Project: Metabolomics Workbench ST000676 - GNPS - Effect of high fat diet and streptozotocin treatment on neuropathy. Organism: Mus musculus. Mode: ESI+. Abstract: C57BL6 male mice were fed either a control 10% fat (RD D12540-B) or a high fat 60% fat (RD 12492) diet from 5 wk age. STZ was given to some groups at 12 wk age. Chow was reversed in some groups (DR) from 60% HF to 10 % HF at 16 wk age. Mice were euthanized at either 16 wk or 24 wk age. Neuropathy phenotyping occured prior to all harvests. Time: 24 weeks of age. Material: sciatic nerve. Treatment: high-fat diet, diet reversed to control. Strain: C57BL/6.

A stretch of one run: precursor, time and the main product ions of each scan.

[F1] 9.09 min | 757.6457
757.6475 = 100.0
479.5390 = 14.7
59.0626 = 4.8
478.5430 = 2.7
698.4816 = 2.4
184.0762 = 2.1
739.6842 = 1.5
729.5389 = 1.5
577.5799 = 1.5
739.6287 = 1.4
739.6661 = 1.2
698.5347 = 1.2
366.3176 = 1.2
265.2780 = 0.9
264.2720 = 0.9
257.2206 = 0.9
699.5778 = 0.9
635.4804 = 0.9
339.2874 = 0.8
478.5677 = 0.7

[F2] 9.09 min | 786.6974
786.6945 = 100.0
184.0732 = 91.4
508.5800 = 30.6
395.3545 = 23.9
88.1140 = 14.4
728.5549 = 11.7
392.2933 = 9.5
645.6381 = 7.8
624.6329 = 7.4
606.6020 = 6.1
699.5875 = 4.9
645.6061 = 3.9
390.2898 = 3.6

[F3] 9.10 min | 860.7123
860.7119 = 100.0
675.6301 = 12.5
184.0735 = 10.8
412.4529 = 4.0
413.4550 = 3.4

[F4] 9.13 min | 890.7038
872.7103 = 100.0
886.7306 = 89.6
184.0725 = 52.4
705.6566 = 26.5
832.6995 = 18.8
849.6402 = 15.6
873.7392 = 12.4
855.7510 = 11.7
575.4949 = 11.5
186.0798 = 11.5
573.4968 = 11.0
185.0750 = 10.7
835.6327 = 10.4
832.7311 = 8.4
803.5731 = 7.5
711.6226 = 7.4
835.5954 = 7.0
703.6772 = 6.6
601.5286 = 6.4
601.5069 = 5.7
704.6646 = 5.3
873.6923 = 5.2
887.7155 = 5.1
368.4247 = 4.8
832.6555 = 4.6

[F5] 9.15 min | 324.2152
324.2155 = 100.0
149.0245 = 52.6
205.0889 = 28.7
279.1605 = 27.0
282.1741 = 23.9
223.1119 = 8.7
223.0968 = 5.8
282.1399 = 4.3
84.0823 = 3.6
84.0965 = 3.6
101.0605 = 2.6
88.1191 = 2.4
307.0788 = 2.3
307.2247 = 2.3

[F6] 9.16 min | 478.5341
478.5355 = 100.0
88.1135 = 25.1
477.0237 = 0.8

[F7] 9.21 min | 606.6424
589.5927 = 100.0
571.5807 = 20.3
553.5810 = 2.6
553.5534 = 1.1

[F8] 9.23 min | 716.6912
716.6943 = 100.0
59.0627 = 18.7
699.5974 = 4.5
680.6248 = 3.5
714.3899 = 1.2
601.5082 = 1.1
378.2816 = 0.6
714.4233 = 0.6
601.5313 = 0.6
575.5161 = 0.6
339.2807 = 0.6

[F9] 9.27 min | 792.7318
792.7310 = 100.0
607.5539 = 21.5
651.5395 = 9.0
734.5709 = 8.2
466.5287 = 4.4
606.5572 = 4.3
775.5930 = 3.6
691.6555 = 3.1
732.5587 = 2.4
612.6257 = 2.4
337.2474 = 2.1
184.0741 = 2.0
264.2639 = 2.0
605.5582 = 1.8
493.3947 = 1.7
775.5613 = 1.5
756.5977 = 1.4
696.5782 = 1.4
88.1172 = 1.3
696.6107 = 1.1
732.5282 = 1.0
756.6297 = 0.9
732.5934 = 0.8
185.0797 = 0.7
130.0991 = 0.7
129.1045 = 0.7
774.7245 = 0.6
762.5236 = 0.6
757.6129 = 0.6
733.5494 = 0.6
719.5340 = 0.6
392.2132 = 0.5
603.5284 = 0.5

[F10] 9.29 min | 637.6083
619.6581 = 100.0
268.2991 = 42.2
269.3028 = 32.6
369.3917 = 16.3
368.3904 = 12.1
286.3091 = 7.1
564.6097 = 7.0
287.3110 = 5.2
550.5947 = 2.5
637.5990 = 2.1
620.6465 = 1.7

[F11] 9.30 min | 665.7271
564.6080 = 100.0
609.4037 = 39.8
578.6234 = 32.0
497.2812 = 27.0
102.1291 = 26.7
553.3372 = 22.7
496.2679 = 16.0
647.6330 = 14.4
552.3259 = 12.5
440.1977 = 7.8
607.6644 = 6.1
592.6331 = 5.9
495.2769 = 5.7
550.4780 = 5.6
630.5396 = 5.0
647.6603 = 4.7
441.1992 = 4.5
608.3777 = 4.3
648.6788 = 3.7
648.6260 = 3.4
439.2014 = 3.4
578.6626 = 3.2
385.1527 = 3.1
648.6607 = 3.1
88.1124 = 2.7
630.5690 = 2.7
397.3792 = 2.7
608.4019 = 2.6
648.5415 = 2.0
607.6362 = 2.0
328.0673 = 1.9
511.5315 = 1.8
384.1421 = 1.6

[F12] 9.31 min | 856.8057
466.5367 = 100.0
761.5079 = 14.8
791.5556 = 14.8
184.0732 = 11.1
773.5372 = 7.2
715.6616 = 3.8
838.7178 = 3.3
821.5859 = 2.8
773.5707 = 2.6
839.5956 = 1.7
578.6242 = 1.7
715.6300 = 1.5
821.6245 = 1.4
578.6747 = 1.3
797.6627 = 1.2
796.5544 = 1.2
798.6815 = 1.1
599.5306 = 1.1
676.6561 = 1.1

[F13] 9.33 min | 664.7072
608.3922 = 100.0
496.2697 = 79.9
552.3286 = 65.6
495.2678 = 27.8
440.2050 = 15.8
646.6725 = 13.7
551.3274 = 13.0
629.5435 = 10.1
646.6287 = 9.8
439.2024 = 8.6
607.4213 = 8.2
607.3907 = 7.3
549.4913 = 6.2
606.6415 = 6.2
591.6186 = 5.7
384.1501 = 5.7
577.6144 = 5.6
608.4450 = 5.2
383.1425 = 4.5
606.6703 = 4.3
576.6105 = 4.2
395.3630 = 3.1
646.5791 = 3.0
647.5681 = 2.9
604.6148 = 2.7
396.3479 = 2.6
393.3274 = 2.5
313.2701 = 2.5
591.6552 = 2.1
341.3039 = 2.1
606.6033 = 2.0
327.0831 = 2.0
297.3528 = 1.9
383.1317 = 1.9
647.5394 = 1.7
270.2731 = 1.6

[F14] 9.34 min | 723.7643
688.6304 = 100.0
723.7673 = 34.4
663.4557 = 17.7
424.3882 = 17.2
339.2902 = 14.1
423.3847 = 13.3
340.2945 = 11.7
426.4048 = 6.8
88.1131 = 6.7
607.3914 = 6.3
706.6372 = 6.3
337.2731 = 4.3
425.3998 = 3.9
551.3329 = 3.5
636.6575 = 3.0
338.2802 = 2.6
608.5624 = 1.6
495.2811 = 1.6
625.5209 = 1.5
664.4554 = 1.2
706.5062 = 1.2
495.2579 = 1.1

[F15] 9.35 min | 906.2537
906.2587 = 100.0
429.0912 = 13.4
355.0679 = 9.4
281.0504 = 4.1
341.0153 = 3.4
221.0824 = 2.7
889.2410 = 2.0
503.1138 = 1.5
847.6907 = 1.3
295.1024 = 1.0
717.6624 = 1.0
147.0669 = 1.0
266.9947 = 0.9
504.3410 = 0.8
894.7270 = 0.7
903.3839 = 0.7
618.4609 = 0.7
415.0350 = 0.7
475.0315 = 0.7
505.3605 = 0.6
577.1323 = 0.6
369.1219 = 0.6
846.5710 = 0.5

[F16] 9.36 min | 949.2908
949.2891 = 100.0
889.6415 = 8.8
922.7285 = 8.2
766.6826 = 8.0
894.6890 = 4.6
743.7251 = 4.5
264.2650 = 3.9
184.0741 = 3.4
890.6965 = 3.3
867.6760 = 3.3
765.6583 = 3.2
766.6500 = 3.1
923.7453 = 2.8
931.8259 = 2.3
922.7644 = 2.3
867.5450 = 2.2
59.0627 = 2.1
618.4803 = 1.8
548.5392 = 1.7
890.6554 = 1.7
889.5816 = 1.7
777.5526 = 1.6
684.5704 = 1.5
864.6871 = 1.1
59.0734 = 1.0
645.4594 = 0.9

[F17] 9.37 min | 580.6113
302.1433 = 100.0
301.1403 = 82.8
534.6031 = 7.5
562.6271 = 5.7
562.6010 = 5.4
59.0630 = 4.4
563.5807 = 3.4
517.4550 = 2.9
257.2600 = 2.5
284.2964 = 2.2
300.2856 = 2.1
468.4348 = 2.1
285.2982 = 2.0
563.5523 = 2.0
548.5868 = 1.8
356.3900 = 1.8
578.7911 = 1.6

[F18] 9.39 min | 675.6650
640.6295 = 100.0
360.3527 = 15.2
675.6675 = 13.5
658.6409 = 2.3

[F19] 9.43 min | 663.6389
663.6389 = 100.0
607.3903 = 55.1
551.3250 = 54.1
495.2665 = 47.5
439.2049 = 13.2
383.1389 = 5.0
493.7051 = 2.6
327.0754 = 2.2
298.3091 = 2.1
605.6514 = 2.0
576.6081 = 1.8
376.3257 = 1.6
324.3273 = 1.5
661.3541 = 1.3
605.6240 = 1.2
354.3749 = 1.0
645.6099 = 0.9
348.3269 = 0.9
384.4473 = 0.9
645.6787 = 0.9
590.6276 = 0.8
646.6429 = 0.8
549.5668 = 0.8
562.5603 = 0.8
645.6459 = 0.7
383.4442 = 0.7

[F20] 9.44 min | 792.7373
792.7305 = 100.0
607.5574 = 11.2
651.5329 = 4.8
606.5576 = 3.3
734.5717 = 2.1
732.5964 = 1.4
691.6636 = 1.4
605.5488 = 1.2
339.2819 = 1.1
775.6257 = 1.0
184.0712 = 1.0
338.3421 = 0.9
480.5507 = 0.8
264.2719 = 0.8
691.6387 = 0.6
734.6044 = 0.6
521.4471 = 0.6
612.6060 = 0.6
608.5734 = 0.6
775.5432 = 0.5
757.6298 = 0.5

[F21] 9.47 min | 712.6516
712.6486 = 100.0
677.6369 = 35.3
439.3753 = 33.6
551.4996 = 14.7
467.4071 = 13.3
495.4405 = 12.8
412.3885 = 9.6
340.2951 = 8.7
523.4696 = 6.7
413.3954 = 6.0
339.2849 = 6.0
411.3417 = 4.2
579.5339 = 4.1
341.2976 = 3.8
411.3769 = 3.4
695.6277 = 1.6
695.6667 = 1.2
676.6358 = 1.1
264.2646 = 1.0
480.5395 = 0.8
427.3965 = 0.8
239.2368 = 0.8
694.6594 = 0.7
675.6332 = 0.7
326.2829 = 0.7
630.4489 = 0.7
426.4016 = 0.6

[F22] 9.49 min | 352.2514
74.0978 = 100.0
86.0967 = 7.0
292.2040 = 6.9
293.1554 = 5.6
279.1591 = 4.1
149.0279 = 3.0
335.2794 = 3.0
184.1746 = 2.2
335.2626 = 1.5

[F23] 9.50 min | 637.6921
637.6893 = 100.0
88.1122 = 22.7
550.5891 = 10.7
581.6058 = 5.2
619.5947 = 5.0
620.6313 = 3.6
579.6309 = 2.5
602.6273 = 2.5
480.5586 = 2.0
536.5756 = 1.8
481.5607 = 1.8
602.6502 = 1.8
619.6479 = 1.8
588.5974 = 1.8
578.6320 = 1.5
620.6573 = 1.2
263.2525 = 1.1
620.5870 = 1.1
284.2921 = 1.0
268.3083 = 1.0
340.3510 = 0.8
591.6210 = 0.8
262.2493 = 0.7
619.5602 = 0.6
601.5784 = 0.6
298.3035 = 0.6
285.3006 = 0.6
340.2950 = 0.6
601.5652 = 0.6
584.6366 = 0.5

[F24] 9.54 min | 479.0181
88.1124 = 100.0
89.1158 = 19.1
321.1995 = 2.1
240.2700 = 1.9
83.0841 = 1.5

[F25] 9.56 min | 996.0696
977.8590 = 100.0
480.5493 = 26.5
996.0693 = 24.0
264.2676 = 6.3
577.5721 = 5.3
549.5471 = 3.2
576.5702 = 3.0
559.5632 = 2.9
265.2713 = 2.5
548.5474 = 1.8
531.5303 = 1.3
558.5560 = 1.3
530.5275 = 1.0

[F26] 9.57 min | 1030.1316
480.5509 = 100.0
1030.1371 = 19.1
1012.8777 = 6.8
612.5941 = 3.9
264.2683 = 1.6
994.8497 = 1.3

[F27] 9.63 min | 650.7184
592.6402 = 100.0
59.0631 = 13.8
284.2939 = 1.4
340.3591 = 1.2

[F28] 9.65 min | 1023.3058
1023.3067 = 100.0
1005.8910 = 20.8
1004.8572 = 19.8
1004.9051 = 13.5
622.6074 = 5.3
265.2725 = 4.9
577.5731 = 4.7
603.5955 = 3.7
264.2709 = 3.7
1006.5751 = 3.6
632.6262 = 3.6
596.5862 = 3.6
59.0621 = 3.3
1003.8521 = 3.2
622.6357 = 3.1
579.5750 = 2.7
604.5815 = 2.6
604.6108 = 2.6
578.5676 = 2.4
596.6041 = 2.3
576.5760 = 2.1
963.4974 = 2.0
480.5470 = 1.9
650.6514 = 1.9
621.5909 = 1.9
239.2345 = 1.9
1019.5986 = 1.6
1002.7455 = 1.6
1002.8668 = 1.6
506.5610 = 1.4
605.5942 = 1.2
402.3062 = 1.0
597.6060 = 0.9

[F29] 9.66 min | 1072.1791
480.5490 = 100.0
1072.1819 = 29.4
1054.9010 = 14.2
1053.8882 = 8.9
628.5996 = 1.9
1042.8676 = 1.2

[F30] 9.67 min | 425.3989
425.3978 = 100.0
301.3304 = 41.6
300.3259 = 20.9
408.3476 = 2.0
123.1176 = 1.7
283.3155 = 1.7
285.3326 = 1.4
102.1289 = 1.3
81.0718 = 1.3
57.0720 = 1.1
85.1048 = 1.1
284.3362 = 1.1
124.1174 = 1.0
83.0877 = 0.9
369.3719 = 0.8
282.3099 = 0.8
55.0572 = 0.8
285.3544 = 0.7
69.0700 = 0.7
111.1201 = 0.7
367.2253 = 0.6
301.1642 = 0.6
300.2879 = 0.6
282.3285 = 0.6

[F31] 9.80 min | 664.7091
664.7050 = 100.0
606.6525 = 56.2
608.3949 = 14.8
552.3315 = 10.2
496.2677 = 9.6
646.6166 = 9.5
284.2928 = 7.3
647.6677 = 5.1
629.6635 = 4.3
495.2741 = 4.2
59.0634 = 3.3
440.2072 = 3.1
340.3587 = 2.7
549.4849 = 2.5
629.6401 = 2.5
628.5909 = 2.5
629.5406 = 2.4
611.6426 = 2.4
616.6062 = 1.9
551.3152 = 1.9
494.5668 = 1.7
264.2695 = 1.5
647.6177 = 1.5
439.2049 = 1.2
646.6889 = 1.2
282.2847 = 1.0
604.6238 = 0.8
607.3904 = 0.8
312.3238 = 0.8
322.3232 = 0.6
551.3474 = 0.6

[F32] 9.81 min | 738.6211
703.6582 = 100.0
439.4155 = 48.3
339.2884 = 40.5
721.6701 = 5.3
721.4952 = 2.2
264.2683 = 1.7
437.9905 = 1.1
721.7083 = 1.1
701.4291 = 1.1

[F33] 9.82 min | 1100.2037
494.5648 = 100.0
1100.2014 = 29.0
1081.8937 = 13.7
1081.9349 = 10.1
1081.9669 = 9.4
1082.9261 = 5.2
494.6053 = 4.3
495.5607 = 4.2
59.0619 = 3.6
480.5613 = 2.7
631.6248 = 2.7
632.6736 = 1.9

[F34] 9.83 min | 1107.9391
1072.9149 = 100.0
1031.9049 = 85.7
1090.9182 = 53.1
1049.9183 = 16.8
628.6044 = 9.0
646.6124 = 8.9
630.6147 = 8.1
1030.9080 = 8.1
631.6238 = 7.0
264.2710 = 3.7
613.6082 = 3.5
612.6107 = 2.8
648.6280 = 2.4

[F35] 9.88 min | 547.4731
547.4728 = 100.0
357.3878 = 4.0
356.3863 = 2.6
510.5811 = 1.8
237.2180 = 1.5
530.3797 = 1.4
241.2150 = 1.2
413.2642 = 1.2
510.6043 = 0.9
219.2012 = 0.9
83.0901 = 0.7
357.4021 = 0.7

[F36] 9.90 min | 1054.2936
1054.2985 = 100.0
355.0698 = 11.9
1035.8820 = 6.8
503.1118 = 6.3
429.0914 = 5.2
1037.2666 = 4.5
1035.9188 = 4.3
1030.9030 = 4.0
281.0547 = 3.9
221.0850 = 3.8
341.0157 = 2.9
577.1414 = 2.7
1036.8766 = 2.5
508.6002 = 2.5
1036.9015 = 1.8
1037.2316 = 1.7
415.0442 = 1.7
617.5956 = 1.5
509.5651 = 1.2
295.0988 = 1.2
654.6462 = 1.2
369.1190 = 1.1
508.5697 = 1.0
604.6284 = 1.0
1035.9490 = 1.0
640.6236 = 1.0
207.0303 = 1.0
264.2697 = 0.9
654.6102 = 0.8
635.6416 = 0.8
616.5824 = 0.8
415.3054 = 0.6
653.6265 = 0.6
614.6230 = 0.6
503.1447 = 0.5

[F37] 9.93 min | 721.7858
620.6689 = 100.0
721.7890 = 81.0
606.5509 = 21.7
102.1281 = 21.3
508.5873 = 11.1
634.6913 = 8.9
580.5358 = 6.4
704.7250 = 5.6
509.5926 = 4.8
284.2964 = 4.2
214.1528 = 2.7
340.3505 = 2.2
340.3680 = 1.7
88.1120 = 1.6
451.2189 = 1.4
703.7703 = 1.4
663.7369 = 1.4
633.6932 = 1.4
509.5749 = 1.2
397.2613 = 1.1

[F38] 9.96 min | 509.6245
507.9656 = 100.0
285.3344 = 33.7
284.3316 = 28.3
257.3036 = 27.1
256.3001 = 25.0
507.6952 = 5.8

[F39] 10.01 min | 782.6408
782.6497 = 100.0
602.5888 = 26.0
264.2693 = 11.6
620.6014 = 9.5
184.0726 = 6.5
723.4921 = 6.4
599.4992 = 4.2
604.5957 = 3.3
523.4742 = 2.9
590.5917 = 2.7
551.5056 = 2.4
509.4637 = 2.3
604.6253 = 1.7
723.5300 = 1.5
356.3573 = 1.5
252.2707 = 1.5
641.5842 = 1.4
537.4949 = 1.3
282.2814 = 1.1
509.6058 = 1.1
764.6323 = 1.0
262.2518 = 1.0
577.5023 = 0.9
537.4614 = 0.7
495.4255 = 0.7
723.5582 = 0.7
620.6359 = 0.6
584.5618 = 0.6
511.4696 = 0.6
508.5967 = 0.6
478.3344 = 0.5
599.5270 = 0.5
780.0840 = 0.5
780.1394 = 0.5
723.4470 = 0.5

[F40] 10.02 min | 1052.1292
508.5817 = 100.0
1052.1351 = 90.1
1033.9200 = 43.8
633.6400 = 5.5
625.6333 = 4.7
624.6293 = 3.2
632.6331 = 2.9
607.6213 = 2.8
264.2680 = 2.6
651.6447 = 2.3
184.0729 = 1.8
615.6268 = 1.5
605.6039 = 1.4
653.6704 = 1.3
650.6476 = 1.3
606.6152 = 1.2
265.2712 = 1.2
